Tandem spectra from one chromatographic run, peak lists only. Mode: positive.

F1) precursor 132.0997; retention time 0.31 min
strong (>30%): 132.102
medium (5-30%): 58.063 59.074 73.028 74.057 107.052
weak (<5%): 77.038 88.915 107.083 118.040

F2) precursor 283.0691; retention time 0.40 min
strong (>30%): 283.072
medium (5-30%): 219.073
weak (<5%): 166.081 191.039 192.049 220.077 222.068 239.043 267.030 268.046

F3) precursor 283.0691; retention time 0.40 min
strong (>30%): 86.984 152.038 219.076 283.072
medium (5-30%): 138.046 155.973 161.853 193.066 195.988 197.091 220.071 220.088 222.066 269.100
weak (<5%): 192.049 193.248 269.120

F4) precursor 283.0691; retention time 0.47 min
strong (>30%): 192.049 219.072 283.070
medium (5-30%): 69.030 85.008 110.059 112.043 152.988 164.014 164.063 179.959 204.033 220.075 222.071 224.997 227.065 230.077 268.110

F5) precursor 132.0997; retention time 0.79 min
strong (>30%): 58.045 59.052 60.059 73.007 107.023
medium (5-30%): 53.016 54.997 65.016 77.017 78.009 79.030 91.032 94.015 105.039 106.042 116.023
weak (<5%): 104.026 105.029

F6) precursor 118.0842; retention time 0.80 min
strong (>30%): 58.046 59.052 91.031 93.020 93.046 94.018 103.029
medium (5-30%): 53.018 63.995 65.019 68.025 72.021 72.059 74.036 77.015 86.965 94.986 102.929

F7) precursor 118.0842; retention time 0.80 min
strong (>30%): 51.003 58.045 77.017
medium (5-30%): 51.998 52.009 53.020 63.001 65.018 66.013 67.008 74.989 91.032 94.017
weak (<5%): 55.915 56.027 64.008 92.874 104.023

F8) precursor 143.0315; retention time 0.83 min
strong (>30%): 51.002 54.998 56.000 58.048 58.990 63.001 63.996 69.012 86.035 89.013 91.004 91.031 98.053 115.028 116.033 118.014
medium (5-30%): 57.965 101.012

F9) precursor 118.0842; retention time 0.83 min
strong (>30%): 58.045 59.054 65.016 91.031 92.025 103.029
medium (5-30%): 53.016 56.027 63.999 72.059 75.998 77.016 80.025 91.005 93.011 93.044 94.015 94.041

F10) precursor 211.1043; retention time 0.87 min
strong (>30%): 85.016 113.009 113.083 141.074
medium (5-30%): 57.048 70.042 70.938 72.024 73.018 84.058 86.071 87.023 96.058 97.998 124.009 125.083 142.080 143.077

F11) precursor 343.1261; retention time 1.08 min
strong (>30%): 214.044 215.043 245.048 247.029 286.066 325.143
medium (5-30%): 186.039 299.084 299.109 300.285

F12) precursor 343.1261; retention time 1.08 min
strong (>30%): 84.997 86.065 103.025 158.023 166.091 178.008 187.114 197.997 200.002 204.025 218.050 256.089 269.022 281.057 289.079 318.106 325.078 325.095

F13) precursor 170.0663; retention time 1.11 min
strong (>30%): 58.038 68.021
medium (5-30%): 55.029 56.993 58.015 59.023 60.052 65.012 72.052 77.008 81.039 86.031 87.033 89.006 114.013 115.024 142.028 157.051

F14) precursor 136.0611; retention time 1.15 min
strong (>30%): 136.060
medium (5-30%): 119.046 120.050
weak (<5%): 55.050 69.028 70.061 79.053 82.058 82.069 91.051 94.037 95.047 109.047 109.067 118.026 119.029 121.049 123.099

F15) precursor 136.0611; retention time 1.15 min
strong (>30%): 91.051 119.032 136.059
medium (5-30%): 69.067 71.092 92.047 93.026 93.061 94.037 94.061 95.068 97.039 107.042 108.076 109.049 109.061 120.041 122.044

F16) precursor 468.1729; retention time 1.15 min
strong (>30%): 138.049 291.091 306.137
medium (5-30%): 80.044 86.095 96.058 136.080 148.035 148.067 149.041 193.055 194.044 197.120 208.091 212.034 249.121 251.132 404.172

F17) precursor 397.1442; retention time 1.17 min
strong (>30%): 72.070 216.119 229.040 231.738 274.093 326.098 367.129
medium (5-30%): 214.007 275.039 283.108 308.078 324.179 327.132 352.110 372.044

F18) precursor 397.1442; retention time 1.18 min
strong (>30%): 326.097
medium (5-30%): 57.020 78.031 121.027 211.033 224.112 229.041 274.119 327.102 328.096 351.124
weak (<5%): 112.026 161.054 252.079 300.065 355.015 367.091 380.167

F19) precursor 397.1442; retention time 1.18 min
strong (>30%): 161.055 211.032 229.039 326.098 327.103
medium (5-30%): 69.057 82.015 84.066 86.082 120.025 133.064 152.125 154.042 183.041 227.101 230.041 274.105 381.140

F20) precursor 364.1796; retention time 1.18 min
strong (>30%): 84.028 86.084 96.031 110.960 115.078 126.043 135.081 137.050 177.065 179.098 191.101 193.152 237.071 246.070 248.109 321.056 321.162 343.786

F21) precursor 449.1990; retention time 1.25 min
strong (>30%): 449.199
medium (5-30%): 72.050 86.065 203.032 219.037 265.083 279.063 293.074 303.087 304.116 308.131 337.151 346.139 352.184 355.165 379.131 380.119 393.147

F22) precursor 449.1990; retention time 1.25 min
strong (>30%): 68.988 70.035 72.054 82.978 86.068 87.033 116.014 138.036 166.009 170.007 239.063 251.063 274.075 294.098 336.078 338.087 347.137 350.138

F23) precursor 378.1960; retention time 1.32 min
strong (>30%): 154.050 265.078
medium (5-30%): 72.051 86.067 185.007 190.088 192.031 204.027 222.087 247.066 261.083 266.079 267.094 307.086 334.150 335.142
weak (<5%): 138.016 279.091

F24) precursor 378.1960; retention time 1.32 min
strong (>30%): 61.000 70.035 72.013 72.051 81.002 82.032 84.049 96.013 105.037 121.054 122.028 179.040 181.011 191.078 243.044 326.043
medium (5-30%): 51.020 307.089

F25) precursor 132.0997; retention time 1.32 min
strong (>30%): 86.066
medium (5-30%): 69.041 87.070 119.028
weak (<5%): 55.025 58.036 59.049 67.026 68.969 72.023 73.000 76.010 81.042 88.042 104.951 108.014 114.967 117.036

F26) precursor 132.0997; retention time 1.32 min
strong (>30%): 58.039 59.045 86.066
medium (5-30%): 54.007 60.055 69.041 70.999 72.997 74.031 77.010 79.023 80.022 87.070 91.021 105.040 114.971 116.965 117.996

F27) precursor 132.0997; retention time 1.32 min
strong (>30%): 58.038
medium (5-30%): 50.995 56.023 57.029 57.041 59.041 60.981 64.001 65.010 68.018 77.007 78.989 92.017 105.003
weak (<5%): 53.010 61.980 69.005 106.033

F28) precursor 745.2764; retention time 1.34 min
strong (>30%): 564.213 565.209 745.285
medium (5-30%): 120.078 417.134 444.179 536.216 566.213
weak (<5%): 70.031 235.103 245.091 263.110 302.117 537.218 681.248 682.277 727.268 728.268

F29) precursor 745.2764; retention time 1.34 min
strong (>30%): 120.080 417.142 536.212 537.214 564.211 565.216
medium (5-30%): 235.105 245.092 292.123 302.108 329.151 371.132 418.140 444.175 518.199 538.215 566.215 727.271

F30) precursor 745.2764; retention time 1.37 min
strong (>30%): 120.047 245.052 302.075
medium (5-30%): 86.064 127.989 166.047 203.039 235.072 243.095 246.059 259.067 292.086 300.969 303.079 362.050 519.056 534.158 546.163

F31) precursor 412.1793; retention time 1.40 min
strong (>30%): 188.032 265.082 299.063
medium (5-30%): 70.036 154.048 184.035 189.031 219.075 239.108 247.070 266.080 280.124 281.051 287.103 288.100 332.089 340.155 396.126

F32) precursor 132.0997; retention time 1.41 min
strong (>30%): 58.038
medium (5-30%): 50.999 53.013 55.026 59.046 64.899 65.012 66.011 77.011 78.011 89.004 117.027
weak (<5%): 57.028 79.022 80.019 107.014 115.019 119.043

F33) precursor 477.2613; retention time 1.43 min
strong (>30%): 477.264
medium (5-30%): 56.047 70.026 72.080 192.062 204.077 251.129 268.074 285.083 346.164 356.131 360.179 364.142 376.128 378.162 378.193 408.170
weak (<5%): 173.045

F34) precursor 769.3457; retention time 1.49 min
strong (>30%): 769.338
medium (5-30%): 132.067 326.106 393.165 497.223 543.224 656.308 656.334
weak (<5%): 86.064 406.193 451.128 467.123 509.213 632.337 680.355 727.239 755.215 766.901

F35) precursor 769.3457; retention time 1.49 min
strong (>30%): 769.337
medium (5-30%): 70.035 299.147 509.189 595.194 655.307
weak (<5%): 173.065 270.142 347.076 365.184 400.099 415.213 436.197 470.171 542.241 544.213 640.256 752.254

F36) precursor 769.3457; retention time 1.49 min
strong (>30%): 70.037 769.341
medium (5-30%): 167.044 170.040 185.048 203.029 298.137 340.129 383.136 415.154 454.195 514.227 556.310 589.307 626.291 658.284 672.290 705.339

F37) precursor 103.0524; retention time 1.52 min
strong (>30%): 50.996 77.009
medium (5-30%): 78.013
weak (<5%): 53.013 65.010 74.891 79.023 80.024 81.002 84.999 91.022

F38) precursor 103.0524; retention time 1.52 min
strong (>30%): 50.997
medium (5-30%): 49.988 52.000 77.007
weak (<5%): 58.036 62.994 63.997 74.992 80.018

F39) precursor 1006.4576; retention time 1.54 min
strong (>30%): 1006.472
weak (<5%): 250.885 553.263 771.419 962.467 962.502

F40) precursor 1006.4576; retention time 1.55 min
strong (>30%): 1006.472
weak (<5%): 442.154 473.249 499.190 546.203 592.258 810.748 818.341 843.400 934.467 962.480 978.465 979.472

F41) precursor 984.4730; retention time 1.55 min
strong (>30%): 121.050 167.126 330.115 589.276 609.321 652.795 722.692 740.335 740.373 756.322 774.343 775.400 776.402 857.666 938.465 956.478 966.462 967.462

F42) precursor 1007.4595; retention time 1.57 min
strong (>30%): 1007.464
weak (<5%): 439.280 513.242 550.259 743.396 1005.102

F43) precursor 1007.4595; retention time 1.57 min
strong (>30%): 1007.466
weak (<5%): 75.061 109.956 473.303 479.264 479.302 480.248 483.132 541.260 557.272 590.284 639.290 722.345 727.271 761.608 949.311 979.462 1003.258

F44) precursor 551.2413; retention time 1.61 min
strong (>30%): 551.245
medium (5-30%): 114.054 140.072 213.116 229.160 322.103 335.156 383.154 438.157 441.201 480.206 491.226 533.220
weak (<5%): 339.147 435.139 439.279 535.095 535.233

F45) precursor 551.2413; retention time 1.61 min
strong (>30%): 551.245
medium (5-30%): 70.062 71.084 86.098 195.998 215.139 229.151 235.093 236.103 247.137 282.120 342.110 373.175 395.118 404.169 404.193 505.689 534.252

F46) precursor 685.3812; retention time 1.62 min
strong (>30%): 229.149 457.244 685.381
medium (5-30%): 118.085 140.073 215.136 264.135 326.229 337.107 344.195 346.177 522.330 555.257 571.326 574.315 582.146 634.279 671.178

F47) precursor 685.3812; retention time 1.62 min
strong (>30%): 140.065 685.388
medium (5-30%): 86.094 336.125 342.170 351.169 366.136 374.111 376.217 400.209 404.079 506.295 527.264 547.503 554.298 556.291 590.325 624.144

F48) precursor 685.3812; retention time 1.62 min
strong (>30%): 86.098 120.083 132.102 182.137 216.058 277.088 343.122 389.168 442.170 475.245 507.252 551.291 560.335 572.322 573.280 574.232 574.314 587.249

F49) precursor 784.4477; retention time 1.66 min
strong (>30%): 784.453
medium (5-30%): 120.080 173.086 275.134 302.167 358.188 403.240 420.159 427.245 431.222 457.203 496.316 505.403 679.300 706.191 712.355 723.246 737.518

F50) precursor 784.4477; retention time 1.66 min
strong (>30%): 86.093 140.069 245.219 258.108 261.124 275.118 399.170 419.231 428.297 430.915 455.265 474.286 507.198 517.119 550.283 600.281 671.377 740.090

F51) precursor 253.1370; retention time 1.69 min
strong (>30%): 59.047 83.046 123.055 140.069 149.059 167.062 168.025 173.130 182.057 194.156 196.166 198.092 213.969 214.055 225.096 237.096 239.103 253.134

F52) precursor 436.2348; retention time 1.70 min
strong (>30%): 410.057 436.237
medium (5-30%): 149.102 217.155 229.153 238.098 243.123 247.177 263.133 272.695 279.136 290.128 301.168 321.134 325.149 411.218 419.056 420.296

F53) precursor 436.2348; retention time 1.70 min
strong (>30%): 59.048 70.065 81.031 99.079 130.064 136.107 223.129 252.161 253.137 312.151 329.213 392.226 418.178 436.240
medium (5-30%): 98.098 229.149 307.189 313.153

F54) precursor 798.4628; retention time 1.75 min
strong (>30%): 572.354 798.469
medium (5-30%): 140.071 262.146 361.189 439.288 440.186 469.287 473.273 473.964 542.259 569.253 573.336 594.306 639.281 684.319 732.876 736.812

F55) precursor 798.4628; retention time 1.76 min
strong (>30%): 96.076 120.078 140.064 170.042 208.107 277.151 297.177 326.042 332.080 361.065 376.089 403.153 427.190 461.270 523.226 571.291 632.306 798.458

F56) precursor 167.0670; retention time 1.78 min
strong (>30%): 121.051
medium (5-30%): 72.031 77.024 79.043 84.029 86.048 91.039 111.029 122.054 125.041 132.034 138.993 140.038 141.057 143.043
weak (<5%): 107.072 124.094 131.034

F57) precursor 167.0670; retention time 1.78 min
strong (>30%): 67.031 77.024 79.042 91.042
medium (5-30%): 51.013 53.026 55.008 68.047 78.036 89.024 109.059 113.024 115.040 121.048 127.039 154.052 164.045 165.053

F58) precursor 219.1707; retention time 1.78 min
strong (>30%): 57.058 83.071 105.056 119.070 120.063 137.055 163.099 167.053 194.058 203.126 203.159
medium (5-30%): 67.046 69.022 131.073 165.121 174.072 192.116 207.029

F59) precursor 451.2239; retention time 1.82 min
strong (>30%): 395.158 451.218
medium (5-30%): 120.070 127.027 161.060 170.041 178.096 183.053 188.059 200.051 225.067 225.143 230.106 232.092 277.091 297.125 396.160 407.223

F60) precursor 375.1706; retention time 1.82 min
strong (>30%): 53.030 86.087 120.073 164.055 209.126 218.101 233.066 237.145 244.063 246.082 261.062 279.066 287.164 315.160 333.099 349.115 357.147 361.157

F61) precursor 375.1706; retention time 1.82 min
strong (>30%): 56.042 68.042 86.087 91.046 95.074 97.054 161.047 169.948 187.096 187.136 203.104 205.066 249.968 330.045 330.127 347.116 349.120
medium (5-30%): 58.058

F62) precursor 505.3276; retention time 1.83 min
strong (>30%): 505.325
medium (5-30%): 381.187 462.361 490.320 491.238
weak (<5%): 74.053 166.068 259.052 322.156 354.218 360.138 361.235 363.104 374.174 472.319 473.235 488.285 490.283

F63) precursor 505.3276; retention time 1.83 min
strong (>30%): 505.325
medium (5-30%): 116.057 169.040 184.059 215.126 285.092 319.131 378.116
weak (<5%): 97.095 104.096 279.229 287.103 301.107 333.200 370.051 389.133 391.163 463.255

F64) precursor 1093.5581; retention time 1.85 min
strong (>30%): 1093.574
weak (<5%): 107.998 144.975 331.909 472.993 738.831 848.361 879.818 1065.557 1089.594

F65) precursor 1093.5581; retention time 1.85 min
strong (>30%): 1093.573
weak (<5%): 140.062 314.063 402.202 410.070 448.729 539.909 606.277 676.373 742.710 798.604 802.448 952.510 1039.394 1050.472 1076.883 1080.608 1088.042

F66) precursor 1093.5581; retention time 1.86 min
strong (>30%): 356.030 379.178 421.050 543.281 585.256 609.188 735.349 738.231 762.965 777.178 861.381 886.507 892.292 978.488 994.485 1031.563 1049.587 1058.131

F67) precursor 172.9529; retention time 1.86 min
strong (>30%): 172.953
medium (5-30%): 69.033 70.062 115.049 130.067 144.960 146.958 148.106
weak (<5%): 60.078 72.077 75.021 94.070 113.029 119.078 131.046 133.049 147.988 160.092

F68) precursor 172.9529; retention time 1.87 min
strong (>30%): 74.014 108.983
medium (5-30%): 65.035 67.017 72.978 78.039 84.979 91.053 104.048 110.978 115.053 116.061 117.054 118.940 131.082 146.959 159.092 160.070

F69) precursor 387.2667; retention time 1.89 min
strong (>30%): 105.070 387.271
medium (5-30%): 106.073 167.027 251.158
weak (<5%): 81.031 122.065 198.111 210.185 212.142 244.093 260.124 263.094 289.102 312.203 359.199 367.289 369.291

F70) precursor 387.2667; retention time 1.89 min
strong (>30%): 105.070 387.271
medium (5-30%): 106.071 128.073 135.055 167.029
weak (<5%): 55.016 86.097 116.065 119.047 198.141 216.165 225.018 259.043 287.083 309.280 315.199 359.124

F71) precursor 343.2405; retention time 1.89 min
strong (>30%): 343.244
medium (5-30%): 326.978
weak (<5%): 71.007 122.098 152.070 181.103 190.958 193.083 195.128 197.043 257.155 268.188 272.172 278.154 282.247 301.160 302.019 316.988

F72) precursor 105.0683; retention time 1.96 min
strong (>30%): 77.027 79.042
medium (5-30%): 51.013 53.026 65.026 78.030 80.045 103.041
weak (<5%): 55.042 66.033

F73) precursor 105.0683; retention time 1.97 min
strong (>30%): 51.012
medium (5-30%): 50.005 53.027 63.011 75.008 77.027 78.031
weak (<5%): 52.014 54.029 65.027 66.034 74.004 79.040 89.023 102.034 103.043

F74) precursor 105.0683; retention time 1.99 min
strong (>30%): 77.026 79.042
medium (5-30%): 51.010 103.040
weak (<5%): 78.028

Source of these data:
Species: Antarctic bacteria
Mass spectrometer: Agilent QTOF
Preparation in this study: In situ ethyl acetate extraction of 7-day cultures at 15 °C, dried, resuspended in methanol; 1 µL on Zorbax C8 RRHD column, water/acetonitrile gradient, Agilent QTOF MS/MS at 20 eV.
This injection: treatment: sodium nitroprusside (SNP); medium: YEME
Dataset: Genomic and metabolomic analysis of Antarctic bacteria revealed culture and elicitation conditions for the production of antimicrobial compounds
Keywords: Metabolome, Antarctic, Bacteria
